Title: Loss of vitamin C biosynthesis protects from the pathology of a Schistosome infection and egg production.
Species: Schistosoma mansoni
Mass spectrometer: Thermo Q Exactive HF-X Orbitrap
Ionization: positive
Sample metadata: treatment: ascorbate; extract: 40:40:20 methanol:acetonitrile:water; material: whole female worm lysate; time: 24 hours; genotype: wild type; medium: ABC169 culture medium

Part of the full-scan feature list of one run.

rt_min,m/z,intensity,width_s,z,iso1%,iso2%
14.20,182.081,7.9e4,42,-,-,-
14.20,74.061,6.8e4,21,-,-,-
14.20,314.146,5.5e4,23,-,-,-
14.20,186.076,5.4e4,35,-,-,-
14.20,300.201,4.5e4,12,-,-,-
14.21,117.102,6.3e4,22,-,-,-
14.21,166.107,5.6e4,30,-,-,-
14.21,584.355,5.4e4,27,-,-,-
14.21,242.174,5.3e4,27,-,-,-
14.23,274.993,7.8e4,28,-,-,-
14.23,212.153,5.9e4,42,-,-,-
14.23,540.328,5.9e4,16,-,-,-
14.23,120.080,5.0e4,10,-,-,-
14.23,403.182,5.0e4,19,-,-,-
14.23,298.993,4.9e4,9,-,-,-
14.23,148.116,4.3e4,20,-,-,-
14.23,149.071,4.1e4,17,-,-,-
14.25,280.983,1.3e5,75,-,-,-
14.25,373.097,9.7e4,20,-,-,-
14.25,334.960,7.4e4,38,-,-,-
14.25,205.047,7.0e4,78,-,-,-
14.25,159.076,6.1e4,32,-,-,-
14.25,166.052,5.5e4,13,-,-,-
14.25,170.096,5.3e4,16,-,-,-
14.27,240.011,2.8e5,64,-,-,-
14.27,128.081,1.3e5,52,-,-,-
14.27,225.042,1.1e5,32,-,-,-
14.27,331.044,7.2e4,74,-,-,-
14.27,148.039,5.8e4,16,-,-,-
14.27,388.127,5.3e4,45,-,-,-
14.27,220.966,5.0e4,19,-,-,-
14.27,157.074,4.7e4,10,-,-,-
14.29,239.094,1.9e5,30,-,-,-
14.29,212.100,1.4e5,16,-,-,-
14.29,132.065,9.9e4,32,-,-,-
14.29,150.112,6.4e4,74,-,-,-
14.29,393.946,6.2e4,28,-,-,-
14.29,250.177,4.3e4,14,-,-,-
14.29,634.450,4.0e4,20,-,-,-
14.29,76.076,3.8e4,10,-,-,-
14.31,149.023,4.9e5,212,-,-,-
14.31,212.100,1.8e5,28,-,-,-
14.31,221.016,1.2e5,64,-,-,-
14.31,248.058,8.3e4,19,-,-,-
14.31,293.988,7.8e4,79,-,-,-
14.31,209.153,6.8e4,27,-,-,-
14.31,151.096,5.5e4,22,-,-,-
14.33,462.145,1.6e6,165,1,27,-
14.33,445.118,1.5e6,138,1,28,18
14.33,429.087,5.4e5,80,-,-,-
14.33,374.902,2.9e5,76,1,18,-
14.33,390.876,2.7e5,13,-,-,-
14.33,452.879,2.4e5,37,1,17,-
14.33,468.853,1.8e5,76,-,-,-
14.33,221.084,1.7e5,30,-,-,-
14.33,403.178,9.0e4,25,-,-,-
14.33,572.826,6.1e4,7,-,-,-
14.33,496.866,5.6e4,14,-,-,-
14.33,420.318,5.4e4,23,-,-,-
14.33,552.833,5.3e4,25,-,-,-
14.33,352.970,5.2e4,19,-,-,-
14.33,257.149,5.0e4,12,-,-,-
14.33,376.936,4.8e4,12,-,-,-
14.33,387.150,4.3e4,14,-,-,-
14.35,281.967,1.9e5,81,-,-,-
14.35,213.123,7.5e4,9,-,-,-
14.35,105.070,5.7e4,12,-,-,-
14.35,186.076,5.6e4,7,-,-,-
14.35,164.091,5.5e4,19,-,-,-
14.35,250.037,5.2e4,15,-,-,-
14.35,547.402,4.8e4,7,-,-,-
14.35,100.039,4.7e4,20,-,-,-
14.37,198.000,2.7e5,83,-,-,-
14.37,298.943,2.5e5,74,-,-,-
14.37,314.917,1.1e5,32,-,-,-
14.37,299.061,8.6e4,32,-,-,-
14.37,239.027,8.3e4,36,-,-,-
14.37,391.283,6.5e4,13,-,-,-
14.37,87.044,6.5e4,68,-,-,-
14.37,185.092,6.2e4,53,-,-,-
14.37,584.354,5.0e4,7,-,-,-
14.37,296.925,4.0e4,14,-,-,-
14.37,126.091,4.0e4,9,-,-,-
14.37,74.061,4.0e4,9,-,-,-
14.39,83.060,1.9e6,8,-,-,-
14.39,204.044,1.1e6,83,-,-,-
14.39,222.000,7.6e5,84,-,-,-
14.39,402.178,3.0e5,166,-,-,-
14.39,257.967,1.0e5,64,-,-,-
14.39,346.981,9.7e4,13,-,-,-
14.39,142.086,5.1e4,15,-,-,-
14.39,80.948,4.6e4,17,-,-,-
14.39,241.154,4.5e4,9,-,-,-
14.41,275.977,2.1e5,79,-,-,-
14.41,211.107,6.5e4,20,-,-,-
14.41,166.051,5.6e4,7,-,-,-
14.41,186.039,5.4e4,15,-,-,-
14.41,284.221,5.2e4,17,-,-,-
14.41,138.066,4.8e4,7,-,-,-
14.43,351.936,1.8e5,95,-,-,-
